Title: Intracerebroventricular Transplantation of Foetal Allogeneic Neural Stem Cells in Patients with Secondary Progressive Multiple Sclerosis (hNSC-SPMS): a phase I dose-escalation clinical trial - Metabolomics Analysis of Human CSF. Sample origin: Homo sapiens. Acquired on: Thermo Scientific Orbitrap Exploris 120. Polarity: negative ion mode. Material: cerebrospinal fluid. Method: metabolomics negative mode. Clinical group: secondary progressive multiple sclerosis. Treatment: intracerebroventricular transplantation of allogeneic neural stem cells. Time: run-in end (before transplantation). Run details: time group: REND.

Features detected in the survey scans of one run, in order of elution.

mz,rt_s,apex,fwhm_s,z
179.0561,140,7.9e4,2,-
185.1547,140,1.4e6,1,-
515.4500,140,4.1e5,1,-
392.3174,140,1.6e5,5,-
525.0414,140,1.2e5,2,-
171.1027,140,1.1e5,4,-
121.0295,140,8.9e4,4,-
479.1180,140,8.4e4,2,-
355.2489,140,1.7e5,2,-
732.1164,140,1.5e5,3,1
497.0928,140,1.3e5,5,-
493.0331,140,1.3e5,2,-
660.0273,140,8.9e4,2,-
509.0645,141,8.4e5,1,-
333.2284,141,8.3e5,1,-
277.0334,141,1.4e5,6,-
255.0878,141,1.2e5,3,-
366.1667,141,1.2e5,4,-
418.3252,141,8.2e4,4,-
160.9372,141,7.8e4,2,-
481.3021,141,7.4e4,3,-
449.0978,141,1.4e6,1,1
413.0154,141,7.2e5,1,-
436.0410,141,6.9e5,1,-
507.0309,141,6.4e5,1,-
377.0390,141,3.8e5,1,-
944.1852,141,2.7e5,4,-
455.0483,141,2.1e5,1,-
282.9952,141,2.1e5,2,-
315.0579,141,2.0e5,4,-
100.9336,141,8.3e4,4,-
970.2035,141,8.1e4,3,-
126.9359,141,8.0e4,4,-
945.1826,141,3.2e5,5,1
372.0648,141,3.0e5,1,-
377.2993,141,1.9e5,3,-
956.1522,141,1.4e5,3,-
440.0692,141,1.4e5,2,-
223.0824,141,9.2e4,2,-
261.9846,141,8.6e4,4,-
180.9568,141,7.0e4,1,-
173.0456,141,7.0e4,2,-
65.0145,141,6.7e5,3,-
389.0402,141,4.6e5,3,1
515.0670,141,4.4e5,1,-
517.0636,141,2.2e5,1,-
391.2888,141,1.6e5,8,-
147.9466,141,1.3e5,5,-
515.4502,142,6.5e5,1,-
267.1579,142,1.3e5,2,-
237.0441,142,1.1e5,1,-
491.3593,142,1.0e5,2,-
297.2436,142,2.0e5,3,-
886.6087,142,1.9e5,1,-
94.9808,142,1.7e5,11,-
194.9058,142,6.9e4,2,-
559.0388,142,5.0e5,1,1
806.1349,142,4.5e5,2,1
586.0577,142,2.6e5,1,-
789.1442,142,1.2e5,2,1
468.9885,142,1.0e5,1,-
583.0288,142,9.3e4,1,-
257.1758,142,6.7e4,1,-
635.0370,142,1.4e6,1,1
519.1037,142,1.2e6,2,1
599.0603,142,1.2e6,1,1
126.9050,142,5.3e5,15,-
672.1491,142,2.9e5,2,-
445.1126,142,2.7e5,1,-
649.1244,142,1.7e5,1,-
344.1747,142,1.2e5,5,-
674.1480,142,1.0e5,1,-
409.2726,143,1.5e6,1,1
645.1304,143,8.1e5,2,1
236.0962,143,2.4e5,9,-
509.2611,143,1.7e5,2,-
118.9183,143,1.2e5,3,-
297.1531,143,5.4e5,11,-
419.3015,143,5.0e5,2,-
282.9952,143,4.0e5,2,-
312.1720,143,3.2e5,3,-
649.0887,143,3.1e5,1,-
651.0864,143,2.4e5,2,-
469.2929,143,1.6e5,3,-
211.0464,143,1.5e6,1,-
74.9908,143,1.3e6,1,-
169.0343,143,9.1e5,1,-
359.0476,143,8.8e5,1,-
300.0257,143,7.6e5,2,-
339.1999,143,7.4e5,9,-
247.0439,143,6.8e5,1,-
118.9328,143,6.6e5,7,-
441.2630,143,3.5e5,5,-
167.0200,143,3.5e5,1,-
405.3044,143,3.2e5,2,-
585.5284,143,2.2e5,3,-
138.8601,143,1.9e5,7,-
180.0336,143,1.8e5,3,-
613.5600,143,1.5e5,4,-
702.5978,143,1.5e5,2,-
595.1017,144,9.9e5,2,1
163.0403,144,2.6e5,1,-
426.1877,144,2.2e5,4,-
119.9470,144,2.0e5,2,-
677.5497,144,1.9e5,3,-
535.4116,144,1.9e5,2,-
588.3414,144,1.8e5,12,-
663.5055,144,1.7e5,3,-
112.9993,144,1.7e5,3,-
817.1579,144,1.7e5,3,-
215.0328,144,1.4e5,5,-
407.2569,144,1.3e6,1,-
409.2541,144,5.4e5,1,-
417.2857,144,3.4e5,2,-
859.0913,144,2.8e5,2,-
669.1752,144,2.1e5,5,-
166.9937,144,3.0e5,19,-
135.9710,144,2.1e5,7,-
523.1164,144,1.3e6,1,1
433.0664,144,1.2e6,1,1
376.0408,144,1.2e6,1,-
445.0847,144,1.1e6,1,-
228.9661,144,1.1e6,1,-
509.1007,144,1.0e6,1,-
581.0317,144,7.7e5,1,-
92.0213,144,2.7e5,2,-
127.8973,144,1.1e5,2,-
539.0935,145,1.1e6,2,-
305.9638,145,5.0e5,1,-
147.9589,145,1.4e5,2,-
437.0249,145,1.2e6,1,-
581.1040,145,1.2e6,1,1
662.0558,145,8.2e5,2,1
531.0464,145,7.6e5,1,1
453.0365,145,7.1e5,1,-
387.0608,145,4.6e5,1,-
495.0490,145,4.4e5,1,-
232.9246,145,3.4e5,2,-
225.0316,145,2.7e5,4,-
653.0859,145,2.6e5,1,-
541.0907,145,2.5e5,1,-
716.9952,145,1.9e5,2,-
822.1169,145,1.5e5,4,-
823.1158,145,1.4e5,3,-
743.1936,146,1.5e6,3,-
125.9003,146,2.7e5,9,-
787.0514,146,2.1e5,2,-
786.0547,146,2.1e5,1,-
167.8366,146,1.5e5,2,-
525.0413,146,1.4e5,1,-
114.9493,146,1.1e5,8,-
250.1448,146,9.1e5,1,-
227.0588,146,5.8e5,2,-
726.1780,146,4.9e5,2,1
299.0988,146,4.3e5,3,-
506.0518,146,2.6e5,5,-
785.0540,146,2.2e5,2,-
129.0557,146,9.8e4,2,-
725.1422,146,1.3e6,2,-
74.9907,146,1.1e6,3,-
92.0216,146,1.1e6,3,-
317.0723,146,7.9e5,3,-
733.1737,146,5.9e5,4,1
533.3519,146,5.3e5,7,-
93.0013,146,4.9e5,2,-
299.0505,146,4.7e5,2,-
465.3073,146,4.2e5,3,-
611.3833,146,3.7e5,3,-
243.0533,146,2.7e5,4,-
655.0680,146,2.5e5,4,-
143.9914,146,2.0e5,2,-
321.0626,146,1.9e5,3,-
169.8338,146,1.8e5,7,-
300.0257,147,6.7e5,1,-
241.0390,147,5.4e5,2,-
594.3750,147,2.3e5,4,-
537.1137,147,2.0e5,2,-
549.2897,147,1.6e5,7,-
168.0446,147,1.4e5,2,-
750.1633,147,7.2e5,3,1
600.1127,147,6.6e5,1,-
774.2044,147,1.6e5,2,-
523.0620,147,1.4e6,1,1
573.0908,147,1.2e6,2,1
407.2655,147,1.2e6,4,-
445.0846,147,1.0e6,1,-
523.1164,147,1.0e6,1,1
503.0658,147,8.9e5,1,-
421.3091,147,8.8e5,2,1
744.1945,147,8.7e5,3,1
93.0190,147,7.6e5,2,-
302.0051,147,7.5e5,1,-
745.1182,147,7.2e5,2,1
781.0953,147,5.8e5,2,1
561.0356,147,5.5e5,2,1
483.0407,147,4.8e5,1,-
726.1427,147,4.2e5,3,-
597.0810,147,3.5e5,3,-
431.3376,147,3.3e5,2,-
169.0345,147,3.2e5,2,-
